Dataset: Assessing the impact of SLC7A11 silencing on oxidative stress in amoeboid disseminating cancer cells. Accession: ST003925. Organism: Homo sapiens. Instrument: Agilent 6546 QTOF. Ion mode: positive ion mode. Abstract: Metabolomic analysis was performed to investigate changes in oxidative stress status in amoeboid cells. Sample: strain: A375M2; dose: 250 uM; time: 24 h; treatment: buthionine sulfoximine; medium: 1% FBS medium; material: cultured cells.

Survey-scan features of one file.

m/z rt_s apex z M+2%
672.932 458 8.5e3 - -
168.063 458 6.7e3 - -
253.048 458 6.4e3 - -
747.087 458 6.1e3 - -
182.044 459 3.0e4 1 -
287.122 459 1.6e4 - -
175.107 459 1.3e4 - -
214.070 459 1.2e4 - -
410.274 459 1.2e4 - -
231.096 459 1.2e4 - -
566.843 459 9.3e3 - -
218.065 459 8.3e3 - -
173.077 459 7.1e3 - -
678.946 459 6.2e3 - -
352.933 459 5.8e3 - -
634.985 460 3.9e4 1 -
259.127 460 3.5e4 1 -
200.119 460 3.2e4 - -
401.007 460 3.1e4 - -
443.044 460 2.7e4 1 -
481.002 460 2.0e4 1 -
725.102 460 1.7e4 - -
445.034 460 1.4e4 - -
496.969 460 1.4e4 - -
741.073 460 1.3e4 - -
511.193 460 1.3e4 1 -
656.964 460 1.2e4 - -
917.037 460 1.2e4 - -
620.997 460 1.1e4 - -
172.059 460 9.1e3 - -
658.944 460 8.8e3 - -
205.093 460 7.1e3 - -
267.078 460 6.9e3 - -
135.970 460 6.8e3 - -
201.086 460 6.8e3 - -
150.054 460 6.5e3 - -
428.285 460 6.3e3 - -
793.246 460 6.0e3 - -
242.064 460 6.0e3 - -
190.070 461 3.7e4 - -
